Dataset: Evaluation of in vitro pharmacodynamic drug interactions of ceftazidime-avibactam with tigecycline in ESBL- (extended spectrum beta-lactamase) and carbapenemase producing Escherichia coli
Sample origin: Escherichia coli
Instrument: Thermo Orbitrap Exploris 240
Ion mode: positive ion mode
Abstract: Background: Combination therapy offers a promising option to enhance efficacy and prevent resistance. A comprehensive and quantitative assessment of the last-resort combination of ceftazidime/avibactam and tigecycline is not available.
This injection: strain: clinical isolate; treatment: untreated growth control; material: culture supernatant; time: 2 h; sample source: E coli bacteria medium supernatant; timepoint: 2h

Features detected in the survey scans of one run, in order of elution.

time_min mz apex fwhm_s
1.57 106.0497 7.0e5 67
1.57 384.2490 6.1e5 4
1.57 326.1531 6.1e5 4
1.57 346.1797 6.0e5 5
1.57 336.2279 5.4e5 3
1.57 392.2156 5.4e5 5
1.58 178.0683 3.8e6 4
1.58 163.1228 1.6e6 6
1.60 373.1967 1.3e6 5
1.60 86.0599 6.0e5 12
1.61 243.1490 2.3e6 6
1.61 246.2425 2.2e6 5
1.61 171.1127 8.8e5 6
1.63 603.3591 2.7e6 4
1.63 170.1174 1.8e6 6
1.63 280.1653 1.7e6 6
1.63 381.1629 1.6e6 5
1.63 397.1368 1.2e6 5
1.63 686.3964 7.7e5 7
1.64 271.1650 3.0e6 6
1.64 359.2174 1.2e6 4
1.64 341.1704 8.7e5 4
1.66 257.1494 4.5e6 5
1.66 416.2389 2.9e6 5
1.66 329.2068 2.8e6 4
1.66 358.2334 2.0e6 5
1.66 279.1321 1.2e6 5
1.66 501.2914 8.0e5 6
1.66 589.3795 7.5e5 5
1.66 297.1806 6.0e5 5
1.66 499.3121 5.3e5 4
1.67 340.2229 5.5e6 5
1.67 552.3387 4.9e6 3
1.67 315.1912 3.6e6 4
1.67 345.2015 2.5e6 4
1.67 414.2596 1.7e6 5
1.67 349.1756 1.6e6 3
1.67 402.2381 1.6e6 3
1.67 420.2490 1.5e6 3
1.67 363.1912 1.5e6 5
1.67 411.2598 1.4e6 6
1.67 283.1651 1.1e6 4
1.67 385.2442 1.0e6 5
1.67 425.2757 9.1e5 5
1.67 285.1807 8.9e5 6
1.67 214.1073 8.4e5 3
1.67 533.2635 7.8e5 4
1.67 228.1230 7.1e5 4
1.67 430.2543 6.8e5 6
1.67 298.1759 6.4e5 8
1.67 273.1269 6.4e5 6
1.67 478.2542 6.4e5 6
1.67 284.1601 5.7e5 7
1.69 183.0915 6.8e6 4
1.69 197.1283 6.7e6 4
1.69 386.2283 6.3e6 4
1.69 247.1110 6.1e6 4
1.69 291.1336 5.5e6 4
1.69 225.1232 5.2e6 4
1.69 324.1916 5.1e6 4
1.69 334.1759 5.1e6 5
1.69 328.1865 5.0e6 6
1.69 355.1650 4.8e6 4
1.69 344.2177 4.6e6 5
1.69 390.2021 4.6e6 4
1.69 261.0903 4.3e6 4
1.69 211.1076 4.1e6 5
1.69 618.3127 3.6e6 3
1.69 298.1184 3.3e6 6
1.69 343.1865 3.0e6 4
1.69 183.1126 3.0e6 5
1.69 370.1970 2.9e6 3
1.69 150.0581 2.9e6 170
1.69 326.1708 2.8e6 4
1.69 189.1021 2.7e6 5
1.69 201.1232 2.7e6 6
1.69 330.2021 2.7e6 3
1.69 338.2072 2.6e6 4
1.69 301.1755 2.4e6 6
1.69 242.1497 2.4e6 3
1.69 381.2132 2.2e6 3
1.69 602.2846 2.2e6 3
1.69 413.2392 2.1e6 3
1.69 372.2126 2.0e6 4
1.69 570.3490 2.0e6 5
1.69 346.1759 2.0e6 4
1.69 208.0967 1.9e6 4
1.69 293.1489 1.9e6 5
1.69 402.2233 1.9e6 6
1.69 457.2652 1.8e6 3
1.69 364.1840 1.8e6 5
1.69 288.1916 1.8e6 3
1.69 305.1489 1.7e6 5
1.69 365.1705 1.6e6 4
1.69 313.1756 1.6e6 4
1.69 378.1479 1.6e6 5
1.69 400.2441 1.5e6 4
1.69 404.2176 1.5e6 3
1.69 408.2127 1.5e6 6
1.69 699.4640 1.5e6 6
1.69 570.3128 1.5e6 4
1.69 371.2286 1.5e6 5
1.69 172.0967 1.5e6 5
1.69 337.1756 1.4e6 4
1.69 582.3493 1.4e6 4
1.69 296.1967 1.3e6 4
1.69 377.1706 1.2e6 4
1.69 329.1704 1.2e6 13
1.69 519.2450 1.2e6 4
1.69 215.1178 1.1e6 4
1.69 157.0970 1.1e6 6
1.69 568.2972 1.0e6 4
1.69 228.4173 9.6e5 6
1.69 379.1861 9.6e5 6
1.69 406.2334 9.5e5 4
1.69 701.3532 9.4e5 3
1.69 245.1282 9.2e5 33
1.69 380.1580 9.2e5 4
1.69 365.2067 9.1e5 5
1.69 386.2071 9.0e5 6
1.69 496.2761 8.7e5 4
1.69 443.2497 8.6e5 8
1.69 233.0953 8.6e5 6
1.69 311.1389 8.5e5 4
1.69 169.0970 8.5e5 6
1.69 323.1599 8.4e5 6
1.69 331.1860 8.4e5 6
1.69 182.0810 8.4e5 8
1.69 311.1601 8.3e5 5
1.69 634.3800 7.9e5 6
1.69 254.1498 7.8e5 4
1.69 167.0895 7.7e5 6
1.69 322.1762 7.6e5 4
1.69 319.1649 7.4e5 6
1.69 394.1757 7.3e5 5
1.69 308.1604 7.3e5 4
1.69 84.0429 7.2e5 4
1.69 212.0916 6.8e5 5
1.69 129.1021 6.5e5 17
1.69 229.1333 6.5e5 6
1.69 399.2236 6.5e5 4
1.69 314.1709 6.4e5 6
1.69 156.1018 6.3e5 3
1.69 388.1870 6.3e5 5
1.69 269.1495 6.2e5 3
1.69 173.1071 5.8e5 5
1.69 269.1858 5.7e5 9
1.69 378.2006 5.6e5 8
1.69 450.2233 5.5e5 5
1.69 193.1334 5.5e5 9
1.69 325.1756 5.4e5 3
1.69 464.2387 5.3e5 6
1.70 295.1108 4.8e6 3
1.70 620.3647 3.7e6 4
1.70 229.1181 2.7e6 7
1.70 683.4330 2.7e6 4
1.70 443.3227 2.4e6 4
1.70 572.3650 2.3e6 6
1.70 669.4174 2.3e6 5
1.70 685.4492 2.2e6 4
1.70 600.3960 2.0e6 5
1.70 126.0548 1.9e6 5
1.70 782.5011 1.7e6 4
1.70 60.0443 1.4e6 13
1.70 187.1076 1.2e6 5
1.70 287.1599 1.2e6 5
1.70 310.2123 1.1e6 4
1.70 618.3516 1.1e6 4
1.70 167.0813 1.0e6 6
1.70 219.1490 1.0e6 6
1.70 657.4173 9.2e5 6
1.70 747.3910 9.1e5 4
1.70 592.3449 8.6e5 4
1.70 468.2813 7.0e5 4
1.70 249.1596 6.8e5 4
1.70 87.0996 5.7e5 8
1.72 489.2736 5.4e6 5
1.72 552.3749 1.7e6 6
1.72 276.1341 1.4e6 4
1.72 482.2969 1.1e6 4
1.74 185.0919 6.0e6 5
1.74 227.1025 4.8e6 7
1.74 209.0919 3.0e6 7
1.74 686.4882 1.3e6 5
1.74 688.5041 9.2e5 6
1.74 169.1334 9.2e5 6
1.74 683.4692 8.4e5 4
1.74 303.1547 5.9e5 6
1.74 469.2290 5.8e5 6
1.74 228.1786 5.6e5 5
1.75 406.1970 4.1e6 7
1.75 382.1395 3.6e6 6
1.75 784.5534 1.7e6 19
1.75 589.4358 9.9e5 6
1.75 650.3751 9.4e5 6
1.75 364.1289 9.3e5 5
1.75 626.3174 6.9e5 4
1.75 754.5061 5.3e5 17
1.77 782.5372 2.3e6 7
1.77 768.5216 2.2e6 14
